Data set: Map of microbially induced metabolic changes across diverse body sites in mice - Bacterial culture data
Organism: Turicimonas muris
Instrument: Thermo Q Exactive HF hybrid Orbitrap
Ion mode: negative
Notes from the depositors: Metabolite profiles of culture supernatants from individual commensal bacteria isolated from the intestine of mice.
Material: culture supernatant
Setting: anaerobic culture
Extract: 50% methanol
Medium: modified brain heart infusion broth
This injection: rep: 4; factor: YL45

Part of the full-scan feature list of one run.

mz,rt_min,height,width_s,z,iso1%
180.812,5.48,3.0e4,8,-,-
280.995,5.48,2.7e4,4,-,-
164.835,5.48,2.5e4,8,-,-
259.027,5.48,1.1e4,6,-,-
182.810,5.48,1.1e4,7,-,-
629.265,5.48,1.0e4,4,-,-
344.145,5.48,9.7e3,4,-,-
293.994,5.48,9.3e3,5,-,-
270.750,5.49,8.1e4,7,-,-
356.127,5.49,5.8e4,5,1,14
222.764,5.49,4.3e4,5,-,-
183.847,5.49,4.3e4,12,-,-
274.056,5.49,4.2e4,6,1,11
260.979,5.49,3.4e4,7,-,-
224.762,5.49,3.4e4,5,-,-
258.981,5.49,3.3e4,7,-,-
284.098,5.49,3.1e4,81,-,-
180.813,5.49,2.8e4,9,-,-
102.933,5.49,2.6e4,13,-,-
185.844,5.49,2.4e4,18,-,-
272.748,5.49,2.4e4,7,-,-
328.150,5.49,2.1e4,6,-,-
220.766,5.49,1.8e4,5,-,-
204.790,5.49,1.7e4,4,-,-
99.008,5.49,1.2e4,44,-,-
206.789,5.49,1.1e4,4,-,-
391.207,5.49,1.1e4,4,-,-
208.786,5.49,8.1e3,5,-,-
225.087,5.50,1.8e4,33,-,-
148.904,5.50,7.8e3,6,-,-
265.043,5.51,2.6e4,5,-,-
369.176,5.51,9.9e3,5,-,-
115.020,5.51,8.6e3,31,-,-
139.984,5.54,3.2e4,4,-,-
260.915,5.54,2.9e4,31,-,-
390.102,5.54,2.7e4,5,1,14
287.123,5.54,2.1e4,8,-,-
341.063,5.54,1.8e4,6,-,-
248.959,5.54,1.3e4,21,-,-
262.910,5.54,1.2e4,26,-,-
328.902,5.54,9.1e3,26,-,-
419.079,5.54,9.0e3,5,-,-
388.062,5.54,8.2e3,42,-,-
166.053,5.55,5.4e4,89,-,-
243.134,5.55,1.3e4,12,-,-
222.043,5.55,8.0e3,5,-,-
311.157,5.56,5.1e4,4,1,12
331.103,5.56,4.9e4,78,-,-
163.060,5.56,3.5e4,303,-,-
270.145,5.56,1.4e4,6,-,-
324.080,5.56,1.3e4,5,-,-
423.233,5.56,1.3e4,4,-,-
385.150,5.56,8.5e3,4,-,-
399.094,5.56,8.3e3,10,-,-
196.072,5.58,3.6e4,5,-,-
282.069,5.58,1.4e4,4,-,-
526.232,5.58,1.1e4,5,-,-
279.147,5.58,1.1e4,4,-,-
328.186,5.58,1.0e4,3,-,-
388.171,5.58,8.9e3,4,-,-
343.094,5.58,7.6e3,4,-,-
342.238,5.59,7.9e4,6,1,14
503.213,5.59,1.8e4,4,-,-
250.059,5.59,1.5e4,4,-,-
393.102,5.59,1.3e4,4,-,-
353.168,5.59,1.3e4,5,-,-
299.098,5.59,1.2e4,4,-,-
302.098,5.60,4.1e4,5,-,-
309.069,5.60,9.8e3,11,-,-
87.023,5.61,4.6e4,3,-,-
147.011,5.61,9.6e3,26,-,-
156.872,5.61,8.4e3,8,-,-
128.932,5.64,5.6e4,4,-,-
87.024,5.64,3.2e4,7,-,-
392.142,5.64,2.5e4,4,1,16
259.092,5.64,2.0e4,5,-,-
87.014,5.64,1.7e4,4,-,-
192.944,5.64,1.2e4,20,-,-
238.032,5.64,1.1e4,16,-,-
306.998,5.64,1.1e4,5,-,-
89.013,5.65,7.9e4,14,-,-
199.021,5.65,4.9e4,34,-,-
188.933,5.65,1.9e4,11,-,-
87.003,5.65,1.2e4,13,-,-
347.093,5.65,9.7e3,24,-,-
230.959,5.65,9.7e3,27,-,-
155.909,5.65,7.6e3,12,-,-
342.165,5.66,5.2e4,5,1,16
227.936,5.66,4.9e4,14,-,-
146.964,5.66,3.9e4,18,-,-
105.019,5.66,3.2e4,13,-,-
291.097,5.66,2.3e4,5,-,-
227.078,5.66,1.8e4,4,-,-
322.977,5.66,8.0e3,9,-,-
320.954,5.66,8.0e3,9,-,-
162.893,5.66,7.9e3,28,-,-
276.949,5.67,8.1e4,10,1,7
83.025,5.67,3.8e4,20,-,-
373.117,5.67,3.5e4,15,1,15
190.949,5.67,2.9e4,19,-,-
342.935,5.67,2.5e4,22,-,-
227.048,5.67,2.1e4,4,-,-
190.017,5.67,2.1e4,6,-,-
232.959,5.67,8.6e3,11,-,-
386.946,5.67,8.4e3,9,-,-
315.093,5.67,8.4e3,5,-,-
188.887,5.67,8.4e3,63,-,-
184.889,5.67,8.4e3,38,-,-
157.000,5.67,8.2e3,20,-,-
425.202,5.69,2.9e4,4,1,21
456.208,5.69,2.4e4,4,-,-
374.110,5.69,1.8e4,14,-,-
482.111,5.69,1.8e4,13,-,-
188.056,5.69,1.8e4,5,-,-
453.208,5.69,1.7e4,4,-,-
404.169,5.69,1.7e4,4,-,-
368.192,5.69,1.6e4,4,-,-
285.081,5.69,1.2e4,11,-,-
414.197,5.69,9.2e3,4,-,-
148.954,5.69,9.1e3,15,-,-
182.074,5.69,8.4e3,17,-,-
327.092,5.69,8.1e3,11,-,-
376.150,5.70,2.0e4,4,-,-
318.959,5.70,1.8e4,11,-,-
186.987,5.70,1.1e4,11,-,-
390.124,5.70,9.9e3,14,-,-
307.003,5.71,3.4e4,11,-,-
146.959,5.71,2.3e4,16,-,-
316.959,5.71,2.0e4,11,-,-
425.239,5.71,1.6e4,5,-,-
302.925,5.71,1.6e4,22,-,-
216.050,5.71,9.7e3,6,-,-
236.934,5.72,3.5e4,19,-,-
194.006,5.72,2.0e4,31,-,-
87.015,5.72,1.5e4,4,-,-
101.980,5.72,1.4e4,36,-,-
246.061,5.72,1.2e4,5,-,-
160.941,5.72,8.8e3,14,-,-
131.009,5.72,8.7e3,4,-,-
328.150,5.73,5.4e4,4,1,15
320.074,5.73,5.3e4,67,1,14
170.969,5.73,4.1e4,18,-,-
332.124,5.73,3.9e4,4,1,14
228.797,5.73,3.7e4,34,-,-
257.113,5.73,1.2e4,7,-,-
374.990,5.73,1.2e4,12,-,-
254.964,5.73,9.2e3,16,-,-
384.946,5.73,9.1e3,14,-,-
269.086,5.74,7.8e4,17,1,9
86.993,5.74,6.4e4,5,-,-
264.993,5.74,6.2e4,12,-,-
266.087,5.74,3.9e4,14,1,11
217.047,5.74,2.2e4,14,-,-
159.867,5.74,2.2e4,20,-,-
207.912,5.74,1.5e4,14,-,-
87.015,5.74,1.3e4,8,-,-
227.076,5.74,1.3e4,11,-,-
295.923,5.74,1.3e4,16,-,-
87.013,5.74,1.2e4,14,-,-
332.980,5.74,1.2e4,25,-,-
344.936,5.74,1.2e4,13,-,-
124.001,5.74,1.0e4,19,-,-
173.056,5.74,9.5e3,8,-,-
280.967,5.74,8.3e3,13,-,-
187.888,5.74,7.8e3,29,-,-
440.101,5.76,4.8e4,20,-,-
171.986,5.76,4.6e4,29,-,-
162.067,5.76,1.6e4,34,-,-
87.003,5.76,1.4e4,17,-,-
112.051,5.76,1.4e4,6,-,-
190.887,5.76,1.2e4,62,-,-
87.014,5.76,1.2e4,7,-,-
185.948,5.76,1.1e4,8,-,-
231.941,5.76,9.5e3,23,-,-
156.873,5.76,9.1e3,18,-,-
184.991,5.76,8.9e3,19,-,-
472.038,5.76,8.9e3,24,-,-
86.993,5.78,6.2e4,4,-,-
328.223,5.79,5.8e4,6,1,18
305.097,5.79,2.1e4,7,-,-
256.058,5.79,9.4e3,6,-,-
346.052,5.79,8.3e3,6,-,-
409.217,5.80,6.3e4,4,1,17
249.134,5.80,3.7e4,5,-,-
459.317,5.80,2.6e4,3,-,-
317.170,5.80,2.2e4,4,-,-
311.139,5.80,1.8e4,4,-,-
427.218,5.80,1.8e4,5,-,-
287.113,5.80,1.7e4,4,-,-
261.108,5.80,1.6e4,6,-,-
336.152,5.80,1.5e4,5,-,-
515.236,5.80,1.4e4,3,-,-
365.129,5.80,1.3e4,5,-,-
355.126,5.80,1.2e4,4,-,-
313.116,5.80,1.1e4,4,-,-
362.134,5.80,1.0e4,4,-,-
411.233,5.80,8.7e3,3,-,-
314.171,5.81,4.8e4,4,1,14
265.131,5.81,2.9e4,4,-,-
308.097,5.81,2.9e4,9,1,16
329.079,5.81,2.5e4,4,-,-
230.152,5.81,1.9e4,4,-,-
331.079,5.81,1.7e4,4,-,-
514.260,5.81,1.6e4,4,-,-
373.090,5.81,1.6e4,5,-,-
344.057,5.81,1.5e4,6,-,-
407.139,5.81,1.2e4,4,-,-
267.128,5.81,8.5e3,5,-,-
270.145,5.81,8.3e3,12,-,-
314.132,5.81,7.7e3,3,-,-
273.108,5.81,7.7e3,4,-,-
356.181,5.83,7.4e4,6,1,16
369.176,5.83,1.6e4,5,-,-
401.095,5.83,1.3e4,3,-,-
425.239,5.84,3.2e4,4,1,23
359.084,5.84,1.8e4,4,-,-
438.111,5.84,1.6e4,8,-,-
87.015,5.84,9.6e3,13,-,-
137.986,5.84,9.5e3,7,-,-
217.082,5.85,2.2e4,6,-,-
260.040,5.85,1.3e4,8,-,-
376.150,5.85,1.3e4,4,-,-
144.977,5.85,9.0e3,53,-,-
270.108,5.86,5.9e4,5,1,10
235.886,5.86,3.1e4,10,-,-
264.919,5.86,2.1e4,19,-,-
189.051,5.86,1.8e4,4,-,-
316.096,5.86,1.4e4,4,-,-
404.144,5.86,1.1e4,4,-,-
392.142,5.86,1.0e4,6,-,-
375.139,5.86,9.3e3,7,-,-
167.888,5.86,8.7e3,8,-,-
87.024,5.88,4.4e4,6,-,-
186.933,5.88,2.9e4,28,-,-
136.861,5.88,2.4e4,31,-,-
374.207,5.88,2.3e4,24,-,-
214.877,5.88,2.3e4,15,-,-
227.078,5.88,1.7e4,5,-,-
230.942,5.88,1.5e4,23,-,-
438.147,5.88,1.4e4,4,-,-
218.028,5.88,1.4e4,4,-,-
165.891,5.88,1.3e4,14,-,-
396.137,5.88,1.3e4,4,-,-
227.959,5.88,1.3e4,26,-,-
233.941,5.88,1.3e4,27,-,-
287.926,5.88,1.1e4,10,-,-
364.126,5.88,9.7e3,4,-,-
237.884,5.88,9.2e3,7,-,-
350.132,5.88,9.1e3,5,-,-
217.930,5.88,9.1e3,10,-,-
376.222,5.88,8.6e3,4,-,-
261.126,5.89,4.7e4,4,-,-
212.880,5.89,3.7e4,15,-,-
178.919,5.89,1.4e4,16,-,-
176.904,5.89,8.2e3,15,-,-
241.093,5.90,6.1e4,6,-,-
257.113,5.90,3.9e4,7,1,12
316.165,5.90,1.7e4,4,-,-
329.109,5.90,1.3e4,6,-,-
222.909,5.91,4.0e4,24,-,-
185.949,5.91,2.1e4,24,-,-
245.915,5.91,1.4e4,19,-,-
126.880,5.91,1.3e4,21,-,-
172.867,5.91,1.2e4,17,-,-
224.906,5.91,1.2e4,21,-,-
403.160,5.91,8.6e3,4,-,-
87.002,5.91,7.7e3,28,-,-
356.145,5.92,4.1e4,4,-,-
188.948,5.94,4.5e4,78,-,-
86.993,5.94,3.2e4,4,-,-
87.023,5.94,2.2e4,7,-,-
94.995,5.94,1.4e4,5,-,-
193.876,5.94,1.2e4,16,-,-
170.870,5.95,1.9e4,19,-,-
113.007,5.95,1.1e4,17,-,-
634.268,5.95,9.0e3,3,-,-
378.867,5.95,8.6e3,14,-,-
207.918,5.95,7.7e3,25,-,-
300.925,5.96,6.0e4,23,-,-
471.259,5.96,4.3e4,5,1,28
144.959,5.96,3.8e4,31,-,-
430.027,5.96,3.4e4,22,-,-
338.857,5.96,1.5e4,22,-,-
215.066,5.96,1.4e4,6,-,-
296.064,5.96,1.2e4,34,-,-
439.218,5.96,1.2e4,5,-,-
269.130,5.96,9.9e3,3,-,-
285.111,5.96,8.8e3,5,-,-
337.150,5.97,6.1e4,5,1,14
295.140,5.97,4.0e4,5,1,13
189.931,5.97,2.7e4,33,-,-
334.150,5.97,2.5e4,5,-,-
145.941,5.97,1.7e4,29,-,-
368.912,5.97,1.7e4,24,-,-
322.907,5.97,7.9e3,18,-,-
98.971,5.99,2.6e4,57,-,-
516.181,5.99,2.0e4,5,-,-
138.906,5.99,8.9e3,22,-,-
129.019,6.00,2.6e4,7,-,-
228.062,6.00,2.4e4,5,-,-
173.008,6.00,1.5e4,7,-,-
138.859,6.00,1.1e4,31,-,-
85.029,6.00,1.0e4,5,-,-
362.134,6.00,7.8e3,4,-,-
242.077,6.01,4.2e4,5,1,10
327.129,6.01,3.9e4,5,1,16
288.082,6.01,2.8e4,6,-,-
147.938,6.01,2.3e4,31,-,-
463.179,6.01,1.9e4,5,-,-
314.134,6.01,1.5e4,5,-,-
386.839,6.01,7.7e3,16,-,-
182.896,6.02,2.2e4,23,-,-
229.118,6.02,1.8e4,8,-,-
465.158,6.02,1.1e4,7,-,-
92.920,6.02,1.0e4,23,-,-
186.113,6.02,7.8e3,10,-,-
136.909,6.04,3.1e4,22,-,-
147.941,6.04,2.0e4,32,-,-
345.142,6.04,1.1e4,5,-,-
203.905,6.05,9.2e3,19,-,-
104.035,6.05,8.1e3,8,-,-
100.953,6.06,1.2e4,25,-,-
387.285,6.06,9.8e3,4,-,-
180.899,6.07,6.5e4,24,-,-
116.928,6.07,6.3e4,4,-,-
336.857,6.07,3.8e4,18,-,-
314.207,6.07,3.6e4,5,1,15
355.161,6.07,2.6e4,5,1,20
553.122,6.07,1.8e4,5,1,24
240.910,6.07,1.7e4,22,-,-
498.015,6.07,1.3e4,21,-,-
559.140,6.07,9.4e3,4,-,-
340.222,6.09,3.8e4,17,1,19
491.153,6.09,3.0e4,5,1,15
543.166,6.09,1.7e4,5,-,-
360.195,6.09,1.7e4,5,-,-
256.081,6.09,1.5e4,14,-,-
454.194,6.09,9.4e3,4,-,-
112.963,6.10,1.5e4,21,-,-
327.063,6.10,1.2e4,4,-,-
337.137,6.10,1.1e4,3,-,-
253.082,6.10,1.0e4,14,-,-
144.943,6.11,6.9e4,24,-,-
295.126,6.11,5.7e4,5,1,13
235.925,6.11,5.6e4,53,-,-
378.127,6.11,1.4e4,4,-,-
311.100,6.11,1.1e4,5,-,-
468.244,6.11,9.1e3,3,-,-
369.176,6.12,2.2e4,4,-,-
98.906,6.14,1.3e4,19,-,-
302.150,6.14,1.3e4,4,-,-
388.117,6.14,1.2e4,7,-,-
129.016,6.14,1.0e4,14,-,-
503.285,6.15,6.0e4,7,1,29
116.928,6.15,5.8e4,34,-,-
293.149,6.15,2.4e4,5,-,-
123.911,6.15,2.3e4,12,-,-
229.045,6.15,2.2e4,5,-,-
404.844,6.16,1.2e4,20,-,-
207.930,6.16,8.1e3,36,-,-
191.928,6.17,3.4e4,48,-,-
247.111,6.17,2.3e4,5,-,-
150.055,6.17,1.9e4,15,-,-
295.111,6.17,1.6e4,4,-,-
139.051,6.17,8.2e3,5,-,-
306.156,6.19,6.4e4,4,-,-
113.007,6.19,4.5e4,3,-,-
306.093,6.19,2.2e4,20,-,-
228.061,6.19,1.3e4,5,-,-
391.172,6.19,9.5e3,3,-,-
394.171,6.19,8.5e3,3,-,-
283.126,6.20,4.7e4,4,-,-
459.153,6.20,3.3e4,4,1,20
274.888,6.20,1.5e4,27,-,-
351.113,6.20,1.1e4,6,-,-
352.161,6.20,1.0e4,4,-,-
481.135,6.20,8.9e3,3,-,-
295.126,6.21,6.1e4,5,-,-
273.071,6.21,1.3e4,6,-,-
395.892,6.21,1.1e4,6,-,-
366.044,6.21,9.0e3,4,-,-
321.030,6.21,8.6e3,5,-,-
350.070,6.22,6.0e4,5,1,13
329.114,6.22,3.3e4,5,-,-
253.043,6.22,2.6e4,6,-,-
418.057,6.22,2.0e4,6,-,-
396.137,6.22,1.5e4,4,-,-
363.113,6.22,1.3e4,6,-,-
472.831,6.22,1.1e4,34,-,-
486.044,6.22,1.0e4,6,-,-
203.929,6.22,8.2e3,14,-,-
306.943,6.23,2.2e4,22,-,-
259.918,6.23,1.4e4,31,-,-
436.899,6.23,1.2e4,19,-,-
350.132,6.23,1.1e4,3,-,-
397.101,6.23,8.8e3,4,-,-
222.982,6.25,5.7e4,52,-,-
283.119,6.25,2.1e4,4,-,-
267.091,6.25,1.7e4,5,-,-
112.975,6.25,1.4e4,5,-,-
